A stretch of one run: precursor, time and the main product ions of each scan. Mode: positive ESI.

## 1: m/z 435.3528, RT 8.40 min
{98.983, 100}, {113.130, 8}, {178.986, 9}, {197.008, 5}, {211.084, 8}, {212.971, 5}, {267.165, 7}, {389.320, 7}, {416.925, 5}, {433.301, 21}, {435.355, 14}

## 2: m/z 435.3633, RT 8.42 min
{85.102, 10}, {98.982, 100}, {164.083, 6}, {164.990, 6}, {193.110, 7}, {195.002, 12}, {196.977, 8}, {229.998, 8}, {243.108, 10}, {254.054, 7}, {277.094, 7}, {281.105, 7}, {391.309, 8}, {433.317, 7}

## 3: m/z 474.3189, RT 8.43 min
{216.027, 8}, {249.060, 14}, {265.076, 8}, {267.156, 11}, {267.173, 9}, {305.126, 42}, {307.121, 10}, {313.301, 10}, {361.191, 100}, {417.257, 55}, {418.257, 14}, {471.330, 14}, {471.357, 9}, {472.330, 35}

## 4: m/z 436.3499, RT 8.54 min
{98.984, 100}, {99.983, 6}, {171.110, 5}, {253.076, 5}, {268.171, 6}, {316.310, 6}, {377.172, 4}, {419.356, 4}, {434.303, 13}

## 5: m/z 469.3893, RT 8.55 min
{85.100, 10}, {90.978, 9}, {126.022, 11}, {170.188, 8}, {267.154, 9}, {268.237, 8}, {342.952, 8}, {355.248, 10}, {404.750, 16}, {466.265, 11}, {466.372, 18}, {466.525, 23}, {467.531, 36}, {469.383, 100}

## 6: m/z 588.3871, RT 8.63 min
{88.047, 6}, {154.852, 7}, {175.130, 6}, {183.099, 7}, {199.125, 6}, {199.167, 7}, {227.197, 56}, {471.334, 7}, {558.013, 15}, {585.835, 6}, {585.904, 14}, {586.050, 16}, {586.409, 16}, {588.389, 100}

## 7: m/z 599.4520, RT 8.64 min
{87.044, 49}, {91.979, 10}, {98.014, 8}, {147.115, 10}, {163.147, 7}, {188.216, 14}, {227.035, 10}, {227.201, 25}, {228.196, 13}, {311.272, 7}, {319.206, 9}, {322.275, 7}, {359.279, 7}, {599.451, 100}

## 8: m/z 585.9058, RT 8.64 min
{89.057, 12}, {115.073, 12}, {141.162, 13}, {199.170, 12}, {227.201, 100}, {228.209, 26}, {245.936, 19}, {323.219, 17}, {405.372, 12}, {434.219, 14}, {553.346, 18}, {558.005, 17}, {569.268, 14}, {585.905, 19}

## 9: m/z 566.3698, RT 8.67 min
{82.026, 11}, {117.092, 10}, {223.063, 12}, {227.199, 50}, {227.964, 12}, {228.209, 14}, {282.286, 33}, {283.273, 12}, {299.308, 20}, {310.306, 43}, {311.299, 10}, {312.317, 13}, {435.367, 11}, {566.374, 100}

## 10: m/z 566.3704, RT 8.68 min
{119.084, 8}, {173.150, 9}, {212.201, 7}, {227.199, 48}, {240.281, 9}, {282.258, 10}, {282.279, 22}, {283.283, 10}, {528.511, 7}, {563.329, 9}, {563.358, 11}, {563.898, 13}, {564.314, 8}, {566.370, 100}

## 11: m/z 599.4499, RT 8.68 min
{87.044, 11}, {115.107, 6}, {149.132, 6}, {174.158, 7}, {177.107, 6}, {179.001, 6}, {214.160, 5}, {227.194, 8}, {233.173, 5}, {272.207, 7}, {315.246, 6}, {335.086, 6}, {416.193, 5}, {599.453, 100}

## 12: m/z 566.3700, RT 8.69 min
{87.043, 5}, {139.111, 6}, {227.203, 7}, {247.233, 5}, {282.269, 7}, {300.318, 6}, {309.338, 5}, {310.308, 16}, {327.335, 10}, {401.321, 5}, {529.323, 5}, {563.375, 18}, {564.710, 5}, {566.372, 100}

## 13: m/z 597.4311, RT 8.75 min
{90.976, 6}, {99.078, 5}, {115.076, 4}, {115.107, 4}, {173.156, 8}, {190.902, 8}, {203.123, 4}, {233.166, 4}, {244.165, 4}, {299.230, 5}, {310.311, 5}, {594.609, 7}, {595.421, 4}, {597.435, 100}

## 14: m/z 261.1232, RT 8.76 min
{147.056, 74}, {231.025, 100}, {245.150, 77}

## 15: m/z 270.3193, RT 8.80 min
{113.132, 56}, {155.170, 44}, {166.851, 100}, {167.109, 60}, {195.136, 53}

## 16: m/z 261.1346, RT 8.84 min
{188.064, 100}

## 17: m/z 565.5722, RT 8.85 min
{223.964, 9}, {281.297, 12}, {282.279, 100}, {283.290, 16}, {299.298, 15}, {309.327, 23}, {310.311, 85}, {311.317, 39}, {316.208, 8}, {327.338, 20}, {328.337, 10}, {562.330, 17}, {563.346, 13}, {565.572, 59}

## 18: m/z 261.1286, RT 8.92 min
{95.084, 6}, {148.084, 7}, {173.082, 6}, {189.092, 8}, {202.081, 6}, {215.906, 7}, {261.131, 100}

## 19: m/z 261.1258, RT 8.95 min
{199.172, 6}, {247.052, 8}, {259.067, 6}, {261.127, 100}

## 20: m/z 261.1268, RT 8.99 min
{113.058, 6}, {175.060, 4}, {200.949, 7}, {231.023, 10}, {261.129, 100}

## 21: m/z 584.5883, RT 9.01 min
{115.074, 15}, {118.097, 25}, {159.965, 14}, {168.973, 15}, {195.018, 16}, {199.178, 25}, {280.255, 36}, {282.274, 16}, {300.310, 21}, {345.229, 24}, {368.242, 19}, {380.249, 14}, {455.419, 19}, {582.369, 100}

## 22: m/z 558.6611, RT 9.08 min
{87.044, 49}, {88.046, 69}, {137.135, 62}, {157.101, 69}, {160.966, 44}, {190.907, 100}, {205.117, 60}, {220.887, 45}, {255.249, 62}, {274.031, 62}, {435.197, 47}, {516.318, 45}, {556.410, 56}, {557.074, 47}

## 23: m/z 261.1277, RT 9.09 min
{80.946, 5}, {87.042, 10}, {133.086, 5}, {175.060, 8}, {243.879, 4}, {261.131, 100}

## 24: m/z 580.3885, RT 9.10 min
{117.090, 30}, {125.137, 8}, {177.116, 13}, {190.904, 9}, {215.141, 16}, {227.201, 26}, {255.229, 32}, {282.285, 14}, {296.261, 15}, {302.700, 9}, {411.066, 12}, {426.973, 9}, {577.400, 11}, {580.384, 100}

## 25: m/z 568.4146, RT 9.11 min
{117.088, 4}, {281.295, 14}, {282.279, 100}, {283.281, 20}, {299.303, 7}, {300.310, 5}, {309.325, 15}, {310.312, 72}, {311.313, 24}, {312.318, 4}, {327.335, 17}, {328.340, 6}, {565.567, 95}, {566.572, 44}

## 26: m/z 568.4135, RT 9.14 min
{117.091, 3}, {281.295, 10}, {282.279, 85}, {283.281, 18}, {299.303, 17}, {300.306, 3}, {309.324, 12}, {310.310, 100}, {311.315, 18}, {312.320, 3}, {327.336, 17}, {328.347, 3}, {565.566, 73}, {566.569, 46}

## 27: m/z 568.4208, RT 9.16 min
{281.295, 13}, {282.278, 90}, {283.281, 23}, {299.304, 16}, {300.309, 4}, {309.325, 13}, {310.308, 100}, {311.311, 27}, {312.317, 5}, {327.336, 19}, {328.340, 4}, {565.462, 5}, {565.567, 96}, {566.570, 37}

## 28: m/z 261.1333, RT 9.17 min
{90.974, 100}, {189.057, 64}, {214.103, 80}, {217.036, 100}

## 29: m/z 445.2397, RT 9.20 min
{107.965, 11}, {149.024, 4}, {259.957, 5}, {266.129, 5}, {267.162, 5}, {307.257, 7}, {314.919, 5}, {341.025, 7}, {341.199, 5}, {342.769, 5}, {342.998, 5}, {443.298, 20}, {443.331, 58}, {445.242, 100}

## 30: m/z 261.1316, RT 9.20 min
{259.114, 5}, {261.132, 100}

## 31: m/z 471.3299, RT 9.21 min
{135.082, 7}, {136.049, 5}, {151.040, 9}, {206.980, 5}, {208.170, 11}, {345.071, 5}, {348.366, 5}, {367.349, 6}, {468.526, 5}, {469.334, 10}, {469.382, 6}, {471.330, 100}

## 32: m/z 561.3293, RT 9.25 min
{124.099, 5}, {282.278, 91}, {283.262, 8}, {299.302, 11}, {309.322, 13}, {310.311, 100}, {327.339, 13}, {402.962, 5}, {515.319, 4}, {558.367, 6}, {558.445, 5}, {559.383, 53}, {559.515, 19}, {561.328, 66}

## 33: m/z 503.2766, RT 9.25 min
{95.088, 58}, {267.163, 32}, {311.289, 28}, {329.968, 34}, {341.198, 39}, {343.208, 31}, {399.221, 58}, {400.242, 28}, {431.355, 30}, {456.368, 30}, {457.278, 100}, {501.294, 41}, {501.340, 50}, {501.389, 46}

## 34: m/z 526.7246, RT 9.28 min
{87.042, 8}, {117.100, 8}, {188.902, 8}, {190.901, 100}, {191.902, 7}, {210.915, 8}, {228.205, 7}, {271.094, 9}, {300.966, 8}, {318.301, 7}, {507.422, 7}, {509.420, 7}, {523.571, 6}, {524.323, 11}

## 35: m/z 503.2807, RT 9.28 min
{170.079, 10}, {175.130, 7}, {273.202, 7}, {374.230, 6}, {421.221, 8}, {438.289, 10}, {457.285, 7}, {500.333, 6}, {501.293, 8}, {501.367, 12}, {503.283, 100}

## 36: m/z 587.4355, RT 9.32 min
{80.947, 53}, {81.030, 59}, {87.036, 56}, {109.908, 76}, {112.041, 64}, {117.089, 68}, {175.131, 97}, {201.104, 66}, {291.223, 78}, {370.225, 53}, {457.342, 56}, {558.020, 100}, {583.881, 78}, {585.456, 54}

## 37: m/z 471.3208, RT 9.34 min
{90.975, 65}, {153.001, 39}, {159.041, 44}, {187.133, 39}, {228.176, 41}, {284.810, 100}, {301.108, 52}, {305.125, 44}, {331.014, 50}, {410.187, 43}, {469.393, 67}

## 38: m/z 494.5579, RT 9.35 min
{98.983, 48}, {116.995, 12}, {221.133, 7}, {239.152, 7}, {256.263, 6}, {326.170, 6}, {328.158, 7}, {335.162, 6}, {355.307, 5}, {415.992, 6}, {479.243, 6}, {479.509, 7}, {492.822, 9}, {494.564, 100}

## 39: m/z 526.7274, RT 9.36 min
{133.088, 9}, {190.900, 100}, {239.142, 10}, {260.939, 9}, {292.828, 9}, {321.192, 11}, {363.141, 10}, {449.298, 13}, {496.835, 9}, {510.421, 10}, {523.606, 14}, {524.293, 10}, {524.319, 10}, {525.205, 11}

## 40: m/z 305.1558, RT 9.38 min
{147.079, 7}, {180.919, 6}, {277.038, 7}, {303.137, 13}, {305.156, 100}

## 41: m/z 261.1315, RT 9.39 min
{175.062, 6}, {259.592, 6}, {261.129, 100}

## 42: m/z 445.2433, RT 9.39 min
{107.966, 7}, {161.064, 7}, {177.012, 7}, {226.045, 9}, {269.139, 10}, {279.105, 8}, {284.814, 7}, {342.188, 7}, {381.828, 8}, {399.232, 9}, {442.320, 12}, {442.981, 9}, {443.331, 30}, {445.241, 100}

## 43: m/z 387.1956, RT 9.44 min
{87.044, 6}, {139.033, 6}, {190.893, 6}, {193.191, 6}, {225.044, 5}, {328.193, 4}, {341.187, 9}, {342.195, 6}, {353.246, 6}, {384.174, 4}, {385.182, 5}, {385.256, 27}, {385.346, 5}, {387.199, 100}

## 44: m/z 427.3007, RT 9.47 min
{101.056, 5}, {107.964, 5}, {191.061, 6}, {192.140, 5}, {286.104, 5}, {287.001, 7}, {303.161, 6}, {304.928, 5}, {305.180, 8}, {364.273, 8}, {391.285, 5}, {424.140, 5}, {425.287, 7}, {427.301, 100}

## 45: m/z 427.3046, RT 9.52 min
{90.980, 8}, {165.076, 5}, {204.127, 6}, {215.148, 5}, {219.100, 7}, {348.981, 8}, {382.336, 8}, {408.331, 7}, {424.473, 7}, {425.108, 4}, {425.140, 8}, {425.280, 7}, {425.315, 7}, {427.303, 100}

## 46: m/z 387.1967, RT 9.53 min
{80.948, 7}, {163.137, 4}, {174.977, 5}, {207.029, 6}, {267.248, 7}, {333.949, 8}, {341.192, 22}, {385.173, 4}, {385.217, 4}, {385.255, 27}, {385.292, 11}, {387.200, 100}

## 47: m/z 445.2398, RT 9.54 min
{80.946, 6}, {82.947, 6}, {149.031, 6}, {219.094, 6}, {276.836, 5}, {277.925, 5}, {321.107, 7}, {328.793, 8}, {386.981, 7}, {400.900, 6}, {403.944, 6}, {442.313, 5}, {443.341, 40}, {445.239, 100}

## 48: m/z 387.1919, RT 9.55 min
{157.084, 15}, {190.896, 13}, {245.147, 20}, {259.936, 18}, {339.350, 10}, {341.135, 11}, {341.189, 52}, {384.757, 10}, {385.180, 11}, {385.252, 100}, {385.289, 38}

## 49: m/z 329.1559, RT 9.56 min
{124.088, 7}, {140.062, 6}, {150.095, 5}, {162.873, 7}, {204.864, 7}, {246.874, 8}, {283.147, 9}, {284.810, 11}, {300.303, 6}, {310.309, 7}, {327.380, 10}, {329.157, 100}

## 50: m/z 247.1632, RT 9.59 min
{123.973, 7}, {124.085, 100}, {125.089, 14}, {148.085, 12}, {189.115, 11}, {209.156, 4}, {247.161, 8}

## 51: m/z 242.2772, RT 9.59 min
{85.099, 100}, {110.066, 23}, {184.896, 31}, {213.158, 18}

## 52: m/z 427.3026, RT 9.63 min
{180.869, 13}, {194.088, 8}, {222.116, 7}, {239.150, 7}, {245.185, 13}, {277.169, 6}, {313.271, 7}, {425.215, 5}, {425.263, 7}, {425.330, 9}, {427.301, 100}

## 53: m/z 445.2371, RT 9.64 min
{107.965, 11}, {135.000, 6}, {184.880, 5}, {242.840, 5}, {273.165, 6}, {277.142, 7}, {398.792, 5}, {399.233, 10}, {426.325, 5}, {442.365, 5}, {443.301, 33}, {443.333, 22}, {443.531, 5}, {445.241, 100}

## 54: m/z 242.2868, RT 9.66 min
{84.087, 2}, {85.101, 11}, {175.038, 4}, {176.162, 3}, {182.895, 5}, {242.283, 100}

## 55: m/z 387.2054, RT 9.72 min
{89.061, 21}, {138.054, 21}, {142.158, 30}, {170.101, 23}, {177.037, 19}, {218.919, 37}, {220.848, 20}, {341.196, 83}, {383.718, 20}, {385.212, 24}, {385.253, 100}

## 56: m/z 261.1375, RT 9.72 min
{121.076, 89}, {175.038, 100}, {230.145, 86}

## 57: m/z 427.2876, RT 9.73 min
{90.977, 75}, {180.878, 70}, {180.983, 43}, {190.860, 75}, {193.097, 48}, {259.135, 36}, {305.170, 41}, {383.272, 43}, {425.215, 100}, {425.276, 64}, {425.319, 59}

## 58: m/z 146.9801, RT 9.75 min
{86.060, 9}, {123.963, 100}, {133.959, 33}, {146.980, 31}

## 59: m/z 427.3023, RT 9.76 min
{91.985, 7}, {147.043, 6}, {181.155, 4}, {190.902, 5}, {245.129, 6}, {266.846, 5}, {273.094, 6}, {309.029, 7}, {337.316, 7}, {364.290, 5}, {381.400, 5}, {425.082, 4}, {425.284, 8}, {427.303, 100}

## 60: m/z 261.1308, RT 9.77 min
{90.975, 3}, {125.087, 3}, {146.058, 3}, {176.083, 4}, {259.044, 3}, {259.153, 4}, {261.130, 100}

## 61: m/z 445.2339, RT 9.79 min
{80.947, 7}, {276.954, 4}, {307.150, 4}, {341.192, 6}, {353.174, 5}, {385.939, 3}, {399.196, 7}, {399.241, 11}, {430.336, 4}, {442.269, 3}, {443.271, 11}, {443.318, 12}, {443.539, 3}, {445.240, 100}

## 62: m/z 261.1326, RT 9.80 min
{126.057, 2}, {175.056, 3}, {176.010, 4}, {220.129, 2}, {248.056, 5}, {261.130, 100}

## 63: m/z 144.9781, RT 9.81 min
{121.964, 100}, {131.962, 37}, {135.971, 5}, {144.980, 60}

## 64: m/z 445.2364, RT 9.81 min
{90.975, 5}, {107.965, 13}, {124.938, 11}, {158.961, 5}, {184.982, 9}, {262.307, 11}, {399.235, 16}, {421.963, 6}, {427.334, 6}, {430.379, 6}, {443.073, 7}, {443.296, 15}, {443.333, 35}, {445.239, 100}

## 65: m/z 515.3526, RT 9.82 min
{143.000, 8}, {148.936, 8}, {180.873, 7}, {181.947, 7}, {190.899, 10}, {304.980, 6}, {347.132, 11}, {475.005, 13}, {512.520, 15}, {513.274, 6}, {513.368, 16}, {513.424, 7}, {513.503, 10}, {515.355, 100}

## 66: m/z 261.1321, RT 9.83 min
{90.975, 4}, {175.063, 14}, {203.030, 7}, {261.129, 100}

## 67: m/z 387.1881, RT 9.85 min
{79.056, 21}, {80.947, 57}, {123.040, 22}, {128.954, 21}, {216.925, 23}, {217.922, 27}, {237.149, 18}, {320.145, 17}, {339.359, 28}, {341.188, 19}, {369.240, 17}, {383.982, 17}, {385.252, 100}, {385.292, 32}

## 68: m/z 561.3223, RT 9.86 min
{124.087, 5}, {147.080, 5}, {177.118, 6}, {252.124, 4}, {284.813, 4}, {310.305, 4}, {390.952, 4}, {394.990, 5}, {480.327, 5}, {515.325, 7}, {516.319, 6}, {559.378, 31}, {559.518, 41}, {561.325, 100}

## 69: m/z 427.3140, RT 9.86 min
{87.043, 82}, {107.965, 73}, {150.077, 100}, {167.158, 79}, {172.112, 76}, {190.901, 79}, {206.889, 76}, {258.809, 70}, {259.929, 70}, {345.000, 67}, {381.972, 67}, {410.019, 100}, {424.455, 82}, {425.204, 100}

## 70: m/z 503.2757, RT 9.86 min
{82.935, 8}, {95.085, 6}, {333.113, 10}, {341.203, 8}, {343.035, 5}, {345.203, 6}, {445.237, 6}, {457.216, 9}, {457.276, 10}, {462.906, 7}, {500.984, 6}, {501.249, 8}, {501.356, 14}, {503.281, 100}

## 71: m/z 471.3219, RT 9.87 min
{82.941, 43}, {90.968, 53}, {142.899, 51}, {171.117, 63}, {226.956, 98}, {246.909, 63}, {317.018, 43}, {343.002, 51}, {426.332, 61}, {450.371, 100}, {452.340, 78}, {454.444, 53}, {468.988, 45}, {469.300, 47}

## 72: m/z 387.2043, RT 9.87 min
{111.078, 17}, {133.082, 15}, {215.071, 11}, {216.920, 19}, {218.988, 11}, {227.086, 19}, {239.159, 17}, {279.311, 19}, {284.766, 11}, {286.967, 13}, {341.192, 45}, {342.181, 14}, {346.264, 12}, {385.253, 100}

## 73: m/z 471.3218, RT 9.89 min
{79.052, 40}, {98.911, 39}, {99.046, 34}, {115.963, 46}, {117.082, 45}, {132.984, 49}, {140.971, 45}, {265.856, 39}, {337.891, 51}, {342.776, 100}, {416.035, 67}, {428.942, 36}, {429.005, 52}, {468.329, 48}

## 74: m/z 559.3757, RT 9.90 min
{80.947, 16}, {82.940, 9}, {97.069, 8}, {185.178, 9}, {223.088, 10}, {223.886, 20}, {233.915, 9}, {261.167, 8}, {342.743, 8}, {357.064, 8}, {457.286, 11}, {516.352, 9}, {557.359, 11}, {559.380, 100}

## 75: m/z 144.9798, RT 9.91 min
{121.965, 100}, {122.967, 4}, {131.959, 32}, {133.958, 5}, {144.981, 55}

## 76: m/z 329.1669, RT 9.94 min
{89.904, 33}, {90.975, 23}, {117.960, 29}, {124.089, 23}, {132.987, 29}, {168.138, 23}, {196.132, 32}, {207.123, 18}, {246.851, 18}, {264.883, 32}, {283.154, 100}, {327.243, 18}

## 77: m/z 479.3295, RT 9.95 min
{82.944, 71}, {105.067, 79}, {135.001, 76}, {145.088, 84}, {165.050, 68}, {169.192, 71}, {223.890, 63}, {243.902, 74}, {249.166, 100}, {254.818, 74}, {256.825, 71}, {267.169, 82}, {432.870, 76}, {476.802, 68}

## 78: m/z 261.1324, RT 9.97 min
{90.965, 3}, {90.978, 6}, {132.989, 4}, {164.109, 3}, {189.096, 3}, {204.062, 3}, {244.752, 4}, {261.130, 100}

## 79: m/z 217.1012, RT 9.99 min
{80.949, 12}, {90.972, 4}, {148.934, 3}, {199.126, 4}, {217.103, 100}

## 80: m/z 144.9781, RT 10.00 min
{121.965, 100}, {131.959, 21}, {144.980, 14}

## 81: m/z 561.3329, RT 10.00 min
{90.978, 9}, {124.084, 7}, {140.042, 8}, {216.924, 8}, {264.268, 9}, {282.284, 16}, {284.695, 7}, {392.972, 7}, {425.430, 7}, {515.309, 11}, {558.337, 13}, {559.382, 100}, {559.437, 14}, {559.515, 52}

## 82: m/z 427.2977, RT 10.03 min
{90.975, 4}, {128.983, 5}, {167.793, 4}, {219.044, 5}, {261.072, 4}, {290.946, 5}, {291.870, 4}, {308.862, 6}, {406.950, 7}, {425.189, 4}, {425.286, 6}, {425.362, 4}, {425.449, 4}, {427.302, 100}

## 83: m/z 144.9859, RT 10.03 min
{117.961, 3}, {121.965, 100}, {131.959, 18}, {132.953, 3}, {144.982, 20}

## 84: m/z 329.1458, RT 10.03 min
{90.976, 75}, {113.068, 86}, {207.176, 86}, {283.159, 83}, {284.129, 64}, {284.807, 89}, {326.981, 56}, {327.198, 67}, {327.262, 61}, {327.343, 89}, {327.379, 100}

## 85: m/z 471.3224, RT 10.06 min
{82.944, 6}, {87.034, 7}, {140.909, 8}, {189.011, 7}, {268.962, 7}, {275.072, 6}, {284.807, 6}, {302.982, 7}, {335.176, 7}, {423.319, 6}, {465.937, 7}, {467.534, 6}, {468.520, 7}, {471.326, 100}

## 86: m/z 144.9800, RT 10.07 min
{89.105, 3}, {121.965, 100}, {122.965, 3}, {131.960, 31}, {144.983, 16}

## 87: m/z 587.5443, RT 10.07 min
{80.940, 8}, {117.090, 9}, {206.877, 8}, {237.162, 8}, {248.857, 10}, {254.838, 8}, {335.013, 8}, {382.177, 7}, {435.363, 8}, {493.207, 8}, {547.013, 8}, {584.389, 8}, {585.538, 17}, {587.548, 100}

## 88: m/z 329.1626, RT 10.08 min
{132.989, 47}, {137.052, 46}, {158.961, 65}, {176.064, 32}, {190.899, 100}, {197.967, 30}, {213.034, 67}, {237.897, 44}, {327.168, 39}

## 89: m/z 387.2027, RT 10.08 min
{90.975, 3}, {184.888, 3}, {216.919, 3}, {221.078, 4}, {270.973, 4}, {283.155, 3}, {285.816, 3}, {318.992, 3}, {341.185, 4}, {342.192, 5}, {342.958, 3}, {385.254, 33}, {385.293, 20}, {387.199, 100}

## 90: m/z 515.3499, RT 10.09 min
{80.950, 5}, {107.968, 7}, {208.907, 5}, {213.235, 6}, {216.920, 5}, {256.260, 6}, {291.796, 5}, {327.188, 6}, {349.151, 5}, {469.302, 5}, {512.343, 6}, {512.508, 6}, {513.328, 8}, {515.354, 100}

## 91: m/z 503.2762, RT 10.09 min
{107.965, 6}, {170.966, 5}, {177.905, 6}, {193.993, 5}, {295.185, 6}, {330.005, 7}, {335.223, 6}, {427.148, 5}, {439.139, 6}, {458.278, 5}, {500.358, 6}, {501.313, 7}, {501.358, 14}, {503.280, 100}

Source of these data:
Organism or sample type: Homo sapiens
Mass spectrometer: maXis impact HD
Study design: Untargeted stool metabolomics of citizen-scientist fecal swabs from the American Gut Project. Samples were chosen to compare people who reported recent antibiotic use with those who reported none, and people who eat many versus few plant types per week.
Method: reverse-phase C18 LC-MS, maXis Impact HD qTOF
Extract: 90% ethanol-water
Material: stool (fecal swab)
Study: American Gut Phase 1 - Metabolomics
